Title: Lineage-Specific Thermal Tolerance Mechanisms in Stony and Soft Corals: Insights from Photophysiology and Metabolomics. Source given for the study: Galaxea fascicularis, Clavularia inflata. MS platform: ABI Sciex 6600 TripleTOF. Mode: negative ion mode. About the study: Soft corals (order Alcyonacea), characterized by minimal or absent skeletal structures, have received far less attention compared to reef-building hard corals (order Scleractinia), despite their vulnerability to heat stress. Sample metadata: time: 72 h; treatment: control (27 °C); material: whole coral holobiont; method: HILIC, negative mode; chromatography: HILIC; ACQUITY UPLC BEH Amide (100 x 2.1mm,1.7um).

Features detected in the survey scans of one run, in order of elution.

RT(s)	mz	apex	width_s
292	215.0324	4.2e3	14
292	288.1197	4.2e3	3
292	503.1174	2.9e3	3
292	278.9807	2.5e3	6
292	119.0346	2.4e3	13
293	567.3854	7.3e3	5
293	462.0901	3.4e3	4
294	303.0657	3.8e3	5
294	375.1874	3.2e3	9
294	432.1802	2.5e3	4
296	358.1974	6.3e3	3
296	556.3084	2.9e3	3
296	489.2367	2.3e3	5
296	203.0666	5.7e3	3
296	250.0829	4.0e3	4
296	173.0562	4.0e3	6
296	315.1667	3.7e3	4
296	813.4721	3.2e3	3
296	132.9816	3.1e3	53
296	581.2471	3.1e3	4
297	268.0939	2.8e4	4
297	400.2192	1.1e4	3
297	338.1273	6.1e3	4
297	645.3273	4.8e3	3
297	474.2185	4.6e3	3
297	331.1616	3.9e3	4
297	701.3817	3.8e3	4
297	384.0863	2.9e3	10
297	475.2204	2.7e3	4
297	631.2884	2.7e3	4
297	565.2604	2.6e3	4
297	501.2674	2.5e3	5
297	460.2382	2.3e3	9
297	158.1192	2.7e3	4
297	888.3401	2.7e3	5
298	345.1774	9.1e3	4
298	295.1181	4.1e3	5
298	463.2659	3.5e3	7
298	186.0773	2.5e3	5
299	405.1982	1.1e4	4
299	430.2293	7.8e3	4
299	457.2407	2.9e3	4
299	487.2508	6.1e3	4
299	402.1166	4.9e3	4
299	833.4123	3.1e3	4
299	632.2981	2.8e3	8
300	456.2933	1.3e4	6
301	385.2555	2.4e3	4
301	677.3180	6.8e3	3
301	376.1549	6.4e3	3
301	531.2775	3.9e3	5
301	315.0392	3.0e3	6
301	741.4132	2.3e3	4
302	449.2029	6.9e3	3
302	358.1978	2.8e3	4
303	372.2134	6.1e3	3
303	648.3478	1.2e4	4
303	114.0561	1.1e4	7
303	370.0709	8.1e3	15
303	548.2561	6.5e3	3
303	878.5257	6.3e3	4
303	865.2622	3.4e3	6
304	193.0720	2.2e4	4
304	297.0452	5.8e3	4
304	412.1362	5.6e3	6
304	244.0930	5.4e3	4
304	642.4187	4.6e3	4
304	301.1510	2.5e3	4
304	353.9894	1.0e4	3
304	629.3327	7.7e3	4
304	590.2618	3.1e3	3
304	515.2814	2.5e3	4
305	378.1654	2.4e3	4
306	194.9055	4.2e3	20
306	501.2680	3.9e3	8
306	701.3840	3.2e3	4
306	557.1818	3.0e3	6
306	562.2488	2.6e3	4
307	304.0336	1.6e4	3
307	487.2511	8.0e3	10
307	642.1814	7.0e3	3
307	116.9301	5.4e3	50
307	336.0600	3.4e3	4
307	685.4251	3.2e3	4
308	158.0821	1.6e4	4
308	600.3339	3.6e3	4
308	425.1118	2.3e3	15
308	285.1339	2.8e3	3
309	468.1097	8.4e3	4
309	862.4292	3.4e3	3
309	245.1505	1.5e4	4
309	813.4106	1.2e4	3
309	455.0838	7.7e3	5
309	667.1389	7.4e3	3
309	319.1864	6.8e3	4
309	200.0925	6.1e3	4
309	1092.4991	5.2e3	3
309	259.1660	4.4e3	4
309	233.0779	4.0e3	4
309	321.1662	4.0e3	4
309	543.2768	3.9e3	8
309	405.1143	3.3e3	3
309	408.1750	3.0e3	5
310	879.5658	2.8e4	4
310	500.2698	7.5e3	3
310	501.2127	7.2e3	6
310	416.2138	6.6e3	7
310	688.3505	6.6e3	3
310	446.2239	5.8e3	8
310	316.0887	4.7e3	3
310	530.2789	3.3e3	7
310	289.0681	3.0e3	7
310	189.0877	2.4e3	5
310	691.3560	2.4e3	4
311	638.4241	9.7e3	8
311	668.3181	7.3e3	5
311	557.3641	6.9e3	5
311	441.1416	5.4e3	3
311	493.2050	4.9e3	4
311	386.2032	4.8e3	6
311	544.2757	4.7e3	6
311	515.1779	4.6e3	5
311	527.2808	2.4e3	6
311	585.3199	2.3e3	5
311	612.4057	2.0e4	3
311	315.1304	1.5e4	3
311	443.2441	8.7e3	5
311	486.2538	5.4e3	5
311	114.9360	3.9e3	91
311	523.2145	2.4e3	4
312	628.3730	1.4e4	3
312	513.3378	1.3e4	4
312	554.2924	9.4e3	4
312	740.4661	9.2e3	3
312	503.2448	8.0e3	5
312	313.1132	7.4e3	5
312	260.1068	7.3e3	4
312	588.2976	6.7e3	6
312	591.2964	5.5e3	4
312	683.4443	5.5e3	6
312	432.2082	5.5e3	6
312	428.2860	5.2e3	5
312	442.2294	5.1e3	6
312	229.0823	5.1e3	7
312	699.3691	5.0e3	4
312	473.2439	5.0e3	3
312	331.1613	4.9e3	4
312	258.1459	4.8e3	3
312	598.3909	4.7e3	4
312	700.3798	4.5e3	4
312	617.3121	4.5e3	4
312	387.1881	4.4e3	3
312	558.2893	4.4e3	7
312	372.1893	4.3e3	6
312	529.2637	4.3e3	5
312	457.2419	4.3e3	5
312	167.0205	4.2e3	3
312	599.3292	4.1e3	6
312	401.2030	4.1e3	3
312	469.2471	3.7e3	5
312	489.2268	3.6e3	5
312	531.2815	3.6e3	7
312	428.2136	3.5e3	5
312	160.0976	3.4e3	5
312	530.2728	3.4e3	5
312	600.3058	3.3e3	5
312	519.2259	3.3e3	5
312	669.3418	3.2e3	5
312	642.4160	3.2e3	3
312	611.3130	3.1e3	3
312	697.2962	3.0e3	3
312	412.2182	3.0e3	5
312	282.0536	3.0e3	4
312	488.2532	3.0e3	10
312	506.2311	3.0e3	5
312	584.3742	2.9e3	5
312	468.2445	2.8e3	6
312	301.1509	2.7e3	7
312	951.5845	2.7e3	3
312	499.2504	2.7e3	10
312	522.2649	2.6e3	3
312	574.2818	2.6e3	6
312	472.3121	2.6e3	7
312	487.1598	2.6e3	4
312	570.2960	2.5e3	4
312	458.2265	2.5e3	5
312	468.3174	2.5e3	5
312	547.3213	2.5e3	3
312	560.2685	2.4e3	8
312	598.3202	2.4e3	3
312	341.1816	2.4e3	4
312	211.0295	2.3e3	5
312	262.0926	2.3e3	5
312	472.2391	2.3e3	5
312	584.3114	2.3e3	3
312	348.1672	2.3e3	3
313	749.4565	1.5e4	3
313	396.1259	9.5e3	4
313	671.3715	6.3e3	3
313	517.2616	5.3e3	6
